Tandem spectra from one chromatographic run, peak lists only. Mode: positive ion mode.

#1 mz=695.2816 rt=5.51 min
- 91.0533;2
- 95.0485;2
- 117.0682;2
- 129.0684;2
- 131.0849;3
- 141.0694;2
- 149.0605;3
- 169.1002;4
- 170.1048;2
- 195.1146;3
- 235.1460;1
- 253.1573;18
- 254.1626;5
- 313.1784;5
- 337.1000;2
- 351.2119;2
- 365.1339;2
- 365.2009;1
- 383.1553;2
- 385.1822;1
- 389.1768;1
- 395.1808;4
- 455.2009;5
- 515.2230;8
- 516.2230;2
- 575.2437;16
- 576.2385;4
- 577.2441;1
- 635.2646;41
- 636.2668;13
- 637.2701;2
- 679.3963;1
- 692.3728;1
- 693.2981;1
- 693.3956;3
- 695.2831;100

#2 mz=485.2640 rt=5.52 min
- 125.0955;3
- 162.1117;100
- 163.1153;10
- 324.1617;4
- 342.1773;3
- 426.1933;14
- 427.1947;4

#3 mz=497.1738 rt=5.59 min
- 89.0593;3
- 95.0838;2
- 105.0331;4
- 125.0961;2
- 129.0506;5
- 133.0836;3
- 133.1003;3
- 149.0591;3
- 163.0723;4
- 233.0771;4
- 259.0912;3
- 261.1077;58
- 262.1119;9
- 277.0668;12
- 278.0690;2
- 283.1678;2
- 285.0616;2
- 381.0917;4
- 382.0960;2
- 495.2877;3
- 497.1748;100

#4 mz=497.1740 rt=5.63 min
- 89.0596;1
- 99.0434;1
- 109.0993;1
- 149.0583;2
- 157.0818;1
- 233.0766;10
- 234.0796;2
- 261.1073;22
- 262.1106;2
- 285.0603;1
- 305.0950;2
- 375.1363;1
- 381.0924;9
- 382.0905;2
- 495.2944;1
- 497.1737;100

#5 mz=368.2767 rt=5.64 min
- 81.0694;9
- 85.0283;100
- 86.0305;3
- 91.0534;4
- 93.0684;4
- 95.0853;11
- 105.0364;5
- 107.0838;5
- 109.1003;8
- 119.0829;5
- 121.1026;5
- 123.1164;10
- 133.0994;6
- 135.0197;15
- 137.0955;4
- 144.1008;20
- 147.1136;7
- 153.0293;8
- 157.0495;4
- 163.1471;7
- 189.1619;14
- 195.0388;3
- 207.1729;6
- 215.0192;5
- 366.1360;5
- 368.2762;69

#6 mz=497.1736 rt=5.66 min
- 133.0843;1
- 149.0592;1
- 157.0840;1
- 233.0768;24
- 234.0806;3
- 261.1070;8
- 262.1102;1
- 305.0967;1
- 381.0910;23
- 382.0944;5
- 383.0980;1
- 497.1736;100

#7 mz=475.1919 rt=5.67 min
- 105.0323;16
- 149.0234;6
- 149.0583;100
- 150.0617;14
- 163.0744;7
- 193.0838;6

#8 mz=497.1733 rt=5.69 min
- 129.0502;1
- 149.0579;1
- 157.0836;1
- 233.0764;31
- 234.0793;4
- 261.1077;5
- 277.0667;4
- 305.0980;1
- 381.0912;29
- 382.0948;8
- 497.1736;100

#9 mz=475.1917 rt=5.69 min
- 105.0319;19
- 149.0228;9
- 149.0586;100
- 150.0619;11
- 163.0747;17
- 193.0842;4
- 257.0985;6
- 355.1643;5
- 361.1214;5
- 415.1818;5

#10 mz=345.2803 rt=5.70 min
- 85.0276;100
- 86.0309;5
- 95.0848;3
- 105.0325;20
- 133.0276;8
- 144.1007;13
- 149.0585;9
- 163.0743;19
- 183.1728;8
- 285.2043;15
- 345.2797;10

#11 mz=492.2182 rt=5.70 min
- 105.0325;21
- 129.0521;4
- 149.0223;14
- 149.0588;100
- 150.0620;11
- 163.0745;31
- 164.0769;4
- 193.0845;8
- 233.0767;30
- 277.0649;15
- 381.0910;26
- 490.3472;5

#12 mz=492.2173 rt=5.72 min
- 85.0280;3
- 89.0590;5
- 105.0326;35
- 129.0504;10
- 133.1008;4
- 149.0224;36
- 149.0587;100
- 150.0616;12
- 163.0743;90
- 164.0765;9
- 193.0463;5
- 193.0841;8
- 215.0205;4
- 233.0761;26
- 277.0663;37
- 295.1137;5
- 375.1417;13
- 381.0909;28
- 489.2689;5
- 489.3124;4
- 490.3445;8

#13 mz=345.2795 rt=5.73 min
- 85.0274;100
- 86.0312;3
- 95.0839;4
- 105.0327;98
- 106.0352;9
- 109.0962;3
- 121.0984;3
- 133.0271;12
- 133.0973;3
- 144.1018;19
- 147.1156;3
- 149.0575;22
- 163.0739;86
- 163.1120;4
- 164.0761;9
- 165.1634;3
- 183.1735;4
- 229.1416;5
- 285.2036;16
- 286.2088;5
- 345.2801;15

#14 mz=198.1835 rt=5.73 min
- 86.0595;39
- 105.0346;3
- 198.1840;100

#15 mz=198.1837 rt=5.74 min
- 86.0592;72
- 105.0322;5
- 178.9989;4
- 198.1832;100

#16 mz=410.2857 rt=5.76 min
- 79.0539;6
- 81.0702;12
- 83.0830;4
- 85.0296;11
- 91.0534;12
- 93.0688;21
- 95.0856;10
- 105.0339;8
- 105.0685;7
- 107.0843;15
- 109.1014;15
- 119.0845;20
- 121.0982;13
- 123.0779;5
- 123.1155;8
- 133.1007;26
- 135.1158;5
- 137.1299;4
- 144.1015;14
- 147.1144;10
- 149.0583;6
- 152.9947;11
- 162.9768;4
- 163.1462;50
- 164.1492;7
- 180.9865;18
- 189.1620;59
- 190.1644;4
- 198.9973;4
- 207.1730;4
- 285.0663;4
- 349.1383;5
- 351.1622;6
- 367.1550;4
- 408.2631;4
- 410.2856;100

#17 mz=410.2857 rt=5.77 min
- 79.0515;10
- 81.0694;8
- 83.0837;7
- 85.0245;10
- 91.0461;7
- 93.0694;30
- 95.0833;8
- 97.0640;8
- 105.0320;16
- 105.0678;10
- 107.0845;25
- 109.0989;17
- 119.0849;38
- 121.1008;14
- 123.0804;8
- 131.0863;7
- 133.0979;30
- 144.1001;20
- 145.0990;10
- 147.1144;11
- 149.0586;16
- 152.9960;11
- 161.1303;7
- 162.9770;9
- 163.0745;8
- 163.1462;62
- 164.1486;9
- 180.9879;42
- 189.1615;57
- 207.1741;11
- 257.0744;7
- 263.0816;7
- 291.2028;7
- 351.1557;10
- 367.1490;7
- 410.2867;100

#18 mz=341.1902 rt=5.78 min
- 85.0279;10
- 93.0689;4
- 95.0851;6
- 105.0322;100
- 106.0340;6
- 107.0829;5
- 119.0816;5
- 123.0783;4
- 133.0697;3
- 149.0558;8
- 150.9838;7
- 161.0928;3
- 163.0737;82
- 179.0005;4
- 197.0098;3
- 209.0214;8
- 212.9810;7
- 253.0123;6
- 269.1339;4
- 339.1717;4
- 341.1919;16

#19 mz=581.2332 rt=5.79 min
- 119.0840;7
- 133.0859;9
- 225.0995;11
- 227.1222;8
- 251.1160;12
- 253.1333;11
- 267.1133;8
- 267.1512;7
- 269.1270;7
- 284.1108;7
- 285.1208;23
- 286.1247;9
- 297.1200;21
- 299.1353;22
- 337.1020;31
- 341.1846;15
- 363.2124;7
- 369.1643;13
- 398.3087;11
- 434.1737;11
- 435.1734;8
- 449.1925;24
- 450.1884;8
- 463.2110;9
- 493.1870;10
- 507.2031;8
- 508.2049;100
- 509.2087;41
- 510.2149;28
- 522.2124;7
- 566.2151;37
- 567.2206;14
- 568.2228;8
- 579.3052;18
- 579.3430;15
- 581.2332;93

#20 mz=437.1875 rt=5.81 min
- 83.0483;4
- 97.1004;4
- 105.0330;5
- 109.1002;5
- 119.0844;4
- 133.0996;11
- 137.0925;3
- 145.0958;4
- 147.1140;4
- 149.0574;6
- 149.0956;4
- 149.1326;5
- 157.0995;4
- 159.1121;3
- 161.1301;4
- 163.0727;3
- 175.1445;3
- 197.0096;3
- 201.1623;2
- 204.1384;3
- 215.0219;4
- 225.0533;6
- 253.1930;5
- 255.2077;5
- 271.2057;4
- 275.1566;2
- 283.2411;3
- 291.0975;3
- 303.1172;4
- 417.3306;13
- 418.3289;3
- 427.2692;3
- 435.1642;4
- 435.2630;15
- 435.3212;3
- 437.1888;100

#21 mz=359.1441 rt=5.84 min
- 105.0320;54
- 106.0351;6
- 121.0269;100
- 122.0309;6
- 163.0741;60
- 164.0769;7
- 179.0685;76
- 180.0715;6

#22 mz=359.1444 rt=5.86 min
- 105.0321;45
- 121.0267;100
- 122.0308;6
- 163.0735;60
- 164.0773;7
- 179.0682;65
- 180.0718;5

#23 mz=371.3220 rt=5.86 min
- 95.0861;3
- 105.0321;4
- 149.0581;4
- 268.2605;100
- 269.2635;16
- 369.2528;4

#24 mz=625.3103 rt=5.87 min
- 477.9825;4
- 539.9981;11
- 558.0094;4
- 622.0208;100
- 623.0237;27

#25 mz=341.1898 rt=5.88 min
- 77.0384;4
- 93.0693;5
- 95.0486;5
- 105.0322;100
- 106.0338;7
- 121.0994;4
- 135.1128;4
- 149.0579;5
- 150.9833;7
- 159.1157;3
- 162.9707;3
- 163.0744;89
- 164.0749;6
- 168.9940;4
- 179.1044;4
- 196.1211;3
- 197.0088;6
- 209.0228;4
- 212.9811;4
- 253.0116;8
- 269.1347;4
- 285.0704;5
- 285.1279;9
- 341.1899;91

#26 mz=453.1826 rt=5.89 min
- 93.0679;10
- 95.0854;6
- 97.1007;7
- 105.0328;13
- 117.0720;6
- 121.0992;12
- 137.0346;8
- 149.0589;11
- 161.0365;12
- 161.0596;9
- 163.0721;9
- 163.1112;7
- 179.0426;15
- 235.1095;9
- 291.1643;5
- 450.2896;6
- 451.2501;9
- 451.3434;6
- 453.1834;100

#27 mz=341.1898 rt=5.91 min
- 105.0322;81
- 138.0901;3
- 149.0599;4
- 150.9816;3
- 161.0591;4
- 163.0747;52
- 164.0783;4
- 167.0659;3
- 212.9842;3
- 215.0206;3
- 269.1312;5
- 285.1298;20
- 341.1899;100

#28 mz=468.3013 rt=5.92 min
- 86.0950;3
- 95.0848;4
- 104.1057;17
- 105.0306;4
- 109.0988;6
- 124.9975;7
- 163.0745;10
- 184.0715;100
- 185.0739;6
- 233.0715;5
- 258.1046;4
- 261.1080;18
- 285.2412;4
- 450.2928;3
- 468.2997;12

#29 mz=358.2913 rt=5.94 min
- 81.0696;4
- 85.0277;73
- 85.1005;4
- 86.0317;5
- 105.0322;85
- 121.0272;94
- 122.0320;9
- 125.0958;3
- 133.0641;5
- 144.1010;14
- 145.1039;6
- 149.0611;7
- 161.0595;13
- 163.0741;100
- 164.0763;7
- 179.0679;68
- 180.0744;10
- 197.1883;8
- 216.1940;3
- 299.2204;19
- 356.3492;68
- 358.2915;57

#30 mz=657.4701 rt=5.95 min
- 99.0770;5
- 115.0741;9
- 117.0903;100
- 118.0934;13
- 125.0951;5
- 133.0856;12
- 153.0909;5
- 165.0906;40
- 166.0938;5
- 175.1316;54
- 176.1385;9
- 190.9517;5
- 195.9573;6
- 213.9688;8
- 227.1257;8
- 233.1731;17
- 247.0830;19
- 273.0996;7
- 281.1426;5
- 338.1075;5
- 341.1194;27
- 341.1901;34
- 342.1964;9
- 351.1785;23
- 359.1386;7
- 369.1911;45
- 370.1965;15
- 371.2039;8
- 387.2060;13
- 388.2083;5
- 411.2259;5
- 443.3471;8
- 469.2341;6
- 617.3370;7
- 619.2151;9
- 655.3345;7

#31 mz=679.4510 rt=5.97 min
- 149.0581;8
- 283.0221;8
- 337.1010;31
- 338.1029;6
- 343.0221;3
- 349.1435;3
- 363.1173;11
- 364.1181;2
- 365.1315;61
- 365.2255;3
- 366.1348;11
- 367.1489;4
- 369.0393;3
- 385.1611;2
- 387.0490;4
- 555.2378;3
- 635.1872;5
- 636.1915;4
- 637.1917;2
- 677.4351;3
- 679.4520;100

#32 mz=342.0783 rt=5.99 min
- 77.0379;4
- 95.0481;6
- 105.0324;100
- 106.0359;8
- 149.0581;68
- 150.0613;6
- 150.9824;22
- 168.9927;9
- 176.9980;5
- 194.9725;4
- 195.0079;13
- 212.9821;20
- 220.9874;4
- 230.9923;7
- 238.9974;24
- 257.0078;3
- 265.0117;5
- 283.0233;23
- 284.0259;3

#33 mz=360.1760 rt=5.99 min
- 81.0707;4
- 85.0286;7
- 105.0323;68
- 106.0344;8
- 107.0839;7
- 109.0617;5
- 119.0817;4
- 121.0266;100
- 122.0291;6
- 131.0850;4
- 133.0996;5
- 137.0957;4
- 149.0579;51
- 149.0987;4
- 150.0604;5
- 159.1132;6
- 161.0955;3
- 163.0740;46
- 164.0747;5
- 179.0676;58
- 180.0725;9
- 358.2872;5

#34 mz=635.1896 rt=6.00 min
- 105.0323;22
- 149.0578;69
- 150.0618;8
- 195.0091;4
- 212.9817;4
- 220.9862;4
- 238.9967;16
- 257.0071;3
- 265.0121;19
- 266.0168;4
- 281.0262;7
- 283.0231;100
- 284.0269;17
- 321.1075;8
- 325.0124;8
- 343.0214;33
- 344.0249;6
- 369.0380;26
- 370.0413;5
- 381.1681;3
- 387.0470;33
- 388.0496;6
- 467.0065;4
- 555.2328;21
- 556.2378;8
- 635.1881;25

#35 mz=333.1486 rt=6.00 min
- 105.0323;28
- 149.0581;100
- 150.0615;11

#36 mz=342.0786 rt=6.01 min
- 77.0384;5
- 95.0481;6
- 105.0325;100
- 106.0359;8
- 149.0582;70
- 150.0622;6
- 150.9823;20
- 168.9929;10
- 176.9980;5
- 194.9720;6
- 195.0085;14
- 212.9820;20
- 220.9870;4
- 230.9920;8
- 238.9977;22
- 257.0085;3
- 265.0115;6
- 283.0234;27
- 284.0257;3

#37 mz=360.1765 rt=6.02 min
- 105.0327;28
- 121.0269;4
- 149.0583;100
- 150.0613;11
- 163.0756;4
- 179.0687;4
- 201.1459;3

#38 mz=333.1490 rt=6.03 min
- 105.0324;28
- 149.0581;100
- 150.0616;11

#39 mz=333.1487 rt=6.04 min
- 105.0322;29
- 149.0580;100
- 150.0614;11

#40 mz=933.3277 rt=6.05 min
- 469.0413;8
- 619.2165;100
- 620.2202;35
- 621.2179;11
- 637.2268;11
- 638.2296;4

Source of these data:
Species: Homo sapiens
Mass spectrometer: maXis
Preparation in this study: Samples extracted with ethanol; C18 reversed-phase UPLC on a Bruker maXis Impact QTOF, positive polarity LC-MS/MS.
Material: feces
Method: C18 RP-UPLC maXis Impact positive mode
Clinical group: healthy late preterm infant
